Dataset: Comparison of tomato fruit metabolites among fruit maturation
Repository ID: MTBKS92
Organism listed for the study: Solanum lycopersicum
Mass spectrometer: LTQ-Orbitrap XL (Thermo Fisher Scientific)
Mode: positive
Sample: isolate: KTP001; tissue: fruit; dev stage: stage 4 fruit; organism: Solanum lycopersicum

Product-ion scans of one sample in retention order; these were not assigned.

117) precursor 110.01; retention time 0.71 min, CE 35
65.86 5
89.35 4
109.79 100

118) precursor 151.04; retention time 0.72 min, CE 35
109.79 100
127.86 3
150.86 5

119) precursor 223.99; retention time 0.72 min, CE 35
182.87 100
200.79 13

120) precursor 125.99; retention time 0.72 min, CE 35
84.75 100
125.78 82

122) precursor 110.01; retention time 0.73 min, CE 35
65.70 4
89.31 2
100.96 1
109.80 100

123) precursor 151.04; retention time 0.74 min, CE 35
109.79 100
127.84 3
150.89 4

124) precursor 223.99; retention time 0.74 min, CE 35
182.84 100
200.84 17

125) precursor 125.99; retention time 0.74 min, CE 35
84.74 100
105.34 3
125.82 78

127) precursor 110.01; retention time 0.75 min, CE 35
65.82 4
81.79 1
89.33 2
95.89 1
109.77 100

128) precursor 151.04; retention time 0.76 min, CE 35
109.81 100
127.76 4
150.85 2

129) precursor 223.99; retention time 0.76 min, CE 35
182.84 100
200.75 16
223.83 3

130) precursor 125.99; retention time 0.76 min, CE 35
84.73 100
105.38 2
125.77 82

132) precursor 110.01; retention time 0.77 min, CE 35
65.84 4
81.78 1
89.36 3
101.09 1
109.79 100

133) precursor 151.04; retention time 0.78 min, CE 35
109.82 100
127.84 3

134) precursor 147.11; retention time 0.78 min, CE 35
129.04 18
129.92 100
146.94 2

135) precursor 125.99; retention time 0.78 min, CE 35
84.72 100
105.34 3
125.83 99

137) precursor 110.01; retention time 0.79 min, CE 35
65.85 4
81.87 1
89.31 3
100.96 1
109.80 100

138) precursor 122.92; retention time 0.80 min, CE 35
85.97 1
101.93 1
122.70 100

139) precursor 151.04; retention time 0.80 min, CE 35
109.80 100
127.74 4
150.82 3

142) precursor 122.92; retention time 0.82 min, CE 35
73.06 1
101.96 1
122.72 100

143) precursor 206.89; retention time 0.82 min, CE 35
122.72 100

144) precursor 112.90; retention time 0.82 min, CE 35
84.90 1
91.87 1
94.92 1
95.95 1
112.65 100

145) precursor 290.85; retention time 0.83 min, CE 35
206.75 100

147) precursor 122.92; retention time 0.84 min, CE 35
55.07 1
85.02 1
95.91 1
101.92 1
113.94 1
122.71 100

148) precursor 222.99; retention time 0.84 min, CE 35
204.86 13
205.91 2
222.86 100

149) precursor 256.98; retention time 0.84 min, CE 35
166.76 100
196.84 13

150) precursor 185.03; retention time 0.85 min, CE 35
166.90 100
167.87 21

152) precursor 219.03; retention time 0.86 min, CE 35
183.99 37
189.26 100
201.22 37
218.96 50

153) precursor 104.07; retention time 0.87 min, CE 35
85.90 44
86.79 100
103.88 61

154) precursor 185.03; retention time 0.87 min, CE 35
166.88 100
167.87 21

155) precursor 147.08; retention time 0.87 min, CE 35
129.93 100
146.90 7

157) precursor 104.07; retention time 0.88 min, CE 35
85.89 44
86.87 100
103.92 51

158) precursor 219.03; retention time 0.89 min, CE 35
104.04 25
148.01 12
156.23 30
172.95 11
189.31 13
198.53 100
201.13 78
219.03 87

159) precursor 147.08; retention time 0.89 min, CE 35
129.86 100
146.93 11

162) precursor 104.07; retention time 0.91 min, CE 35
85.88 47
86.78 100
103.89 57

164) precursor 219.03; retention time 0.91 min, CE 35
71.75 33
103.80 27
122.87 17
129.77 11
146.63 21
147.95 20
159.15 14
172.64 47
173.89 15
182.91 21
188.76 27
201.01 79
202.16 35
219.05 100

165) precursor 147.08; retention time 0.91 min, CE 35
129.82 100
146.92 13

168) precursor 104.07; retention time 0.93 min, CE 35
85.81 36
86.88 100
103.90 45

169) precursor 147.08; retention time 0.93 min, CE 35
129.78 100
146.84 11

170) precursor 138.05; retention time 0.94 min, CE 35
120.91 1
137.87 100

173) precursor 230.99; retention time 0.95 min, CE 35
101.84 28
161.51 46
168.28 30
184.94 69
213.08 100
214.20 50
231.00 69

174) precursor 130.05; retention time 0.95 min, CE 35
83.83 29
101.88 1
129.84 100

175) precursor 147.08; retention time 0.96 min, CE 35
129.86 100
146.98 10

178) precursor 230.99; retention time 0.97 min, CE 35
101.82 37
129.03 53
129.69 45
167.14 31
183.10 45
185.15 100
188.89 61
212.81 51
230.76 23

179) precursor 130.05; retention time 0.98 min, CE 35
83.87 29
101.87 1
129.83 100

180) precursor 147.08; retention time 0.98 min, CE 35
129.82 100
146.89 12

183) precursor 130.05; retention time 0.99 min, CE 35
83.83 31
101.95 1
129.81 100

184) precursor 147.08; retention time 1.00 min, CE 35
129.84 100
147.00 12

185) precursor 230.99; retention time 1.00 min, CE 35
69.76 25
203.30 33
213.20 37
231.11 100

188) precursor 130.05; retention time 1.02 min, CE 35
83.82 30
129.83 100

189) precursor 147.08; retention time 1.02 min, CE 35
129.80 100
146.83 12

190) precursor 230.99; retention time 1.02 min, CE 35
80.96 100
129.18 68
214.12 77
230.82 33

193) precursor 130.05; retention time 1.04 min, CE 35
83.81 30
101.97 1
129.85 100

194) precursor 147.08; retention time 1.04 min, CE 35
129.83 100
146.88 12

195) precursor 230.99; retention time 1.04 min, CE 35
86.97 24
129.58 29
147.07 8
182.88 16
194.93 6
203.07 7
212.67 92
231.24 100

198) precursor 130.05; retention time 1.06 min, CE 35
83.81 31
101.90 1
129.85 100

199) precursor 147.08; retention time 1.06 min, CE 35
129.79 100
146.97 13

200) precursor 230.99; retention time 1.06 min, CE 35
85.91 36
101.78 21
116.83 36
124.04 23
129.75 34
154.90 52
170.56 19
184.86 86
201.71 42
213.01 78
214.07 59
230.96 100

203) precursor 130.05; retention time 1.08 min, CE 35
83.80 30
101.95 1
129.84 100

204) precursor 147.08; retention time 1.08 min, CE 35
129.85 100
146.98 11

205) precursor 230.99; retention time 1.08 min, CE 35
86.79 16
96.93 28
102.02 14
110.97 53
129.81 17
171.35 27
183.13 27
185.12 36
194.87 90
203.02 72
212.39 62
213.13 100
214.18 44
231.38 61

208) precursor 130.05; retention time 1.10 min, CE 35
83.81 32
101.94 1
129.84 100

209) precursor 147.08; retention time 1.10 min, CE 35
129.83 100
146.86 11

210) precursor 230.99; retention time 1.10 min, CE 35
86.07 36
96.89 7
101.88 6
168.09 20
184.97 35
186.92 15
188.52 16
194.96 8
202.52 12
213.09 37
213.96 6
230.89 100

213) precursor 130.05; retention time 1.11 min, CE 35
83.79 29
102.01 1
129.84 100

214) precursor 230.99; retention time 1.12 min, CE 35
84.09 11
129.84 12
154.50 11
159.05 3
173.23 7
182.86 10
184.87 45
186.71 6
194.83 32
202.25 7
203.42 6
212.97 70
222.61 24
230.80 100

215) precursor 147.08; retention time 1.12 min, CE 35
129.83 100
146.88 10

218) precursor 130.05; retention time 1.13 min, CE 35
83.83 23
101.93 1
129.86 100

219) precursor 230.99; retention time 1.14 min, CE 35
101.95 13
127.21 11
128.83 8
131.23 7
144.83 7
167.06 5
181.39 6
182.09 9
183.18 10
184.93 44
186.81 13
212.99 100
222.08 35
230.97 93

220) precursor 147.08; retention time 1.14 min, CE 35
129.81 100
146.94 10

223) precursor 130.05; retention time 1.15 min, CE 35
83.77 31
101.93 1
129.82 100

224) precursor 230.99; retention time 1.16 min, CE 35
85.92 18
96.65 14
101.83 16
108.62 15
114.91 26
126.04 21
166.92 36
183.45 18
184.88 16
186.87 12
199.00 14
202.85 100
212.83 56
230.96 60

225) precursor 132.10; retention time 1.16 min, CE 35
85.85 100
131.90 5

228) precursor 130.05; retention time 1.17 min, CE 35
83.80 30
101.96 1
129.84 100

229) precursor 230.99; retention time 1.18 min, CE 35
101.87 7
126.95 8
128.85 8
130.14 18
159.08 5
170.98 31
186.87 11
194.94 8
202.25 10
203.23 6
213.07 80
213.86 17
230.88 100

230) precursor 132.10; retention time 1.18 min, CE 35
85.83 100
131.84 6

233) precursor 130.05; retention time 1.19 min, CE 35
83.81 32
101.94 1
129.85 100

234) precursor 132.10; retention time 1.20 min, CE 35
85.86 100
131.86 5

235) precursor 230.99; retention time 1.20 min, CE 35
86.13 6
101.78 10
132.75 9
142.91 7
158.75 3
170.84 5
177.05 10
182.93 12
184.88 40
186.78 6
203.11 36
212.95 100
213.96 13
231.12 66

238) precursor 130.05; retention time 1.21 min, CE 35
83.79 25
101.86 1
129.87 100

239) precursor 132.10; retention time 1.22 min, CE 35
85.84 100
131.94 6

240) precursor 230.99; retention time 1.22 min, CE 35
103.05 5
119.11 7
134.78 8
164.93 8
165.72 6
170.83 12
185.02 6
186.10 4
195.03 8
198.78 5
201.27 6
212.94 100
214.10 8
231.12 90

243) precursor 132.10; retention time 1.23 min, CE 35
85.84 100
131.87 6

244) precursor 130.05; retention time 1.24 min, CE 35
83.83 26
101.96 1
129.84 100

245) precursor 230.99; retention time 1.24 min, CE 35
127.02 11
128.74 14
130.88 13
141.10 10
182.78 16
184.86 36
186.78 11
189.27 7
194.99 25
202.99 58
212.01 13
212.93 100
214.05 9
231.00 97

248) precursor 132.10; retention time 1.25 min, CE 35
85.84 100
131.87 7

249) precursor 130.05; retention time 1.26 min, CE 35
83.85 33
129.89 100

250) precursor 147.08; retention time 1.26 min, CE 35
129.81 100
146.98 11

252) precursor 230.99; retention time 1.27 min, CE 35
99.86 9
101.94 15
121.01 13
127.25 35
182.91 70
184.94 11
186.61 48
203.21 13
213.06 100
213.91 5
230.78 22

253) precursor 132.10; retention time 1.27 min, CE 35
85.85 100
131.90 6

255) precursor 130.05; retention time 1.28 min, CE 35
83.79 31
101.87 1
111.74 2
129.84 100
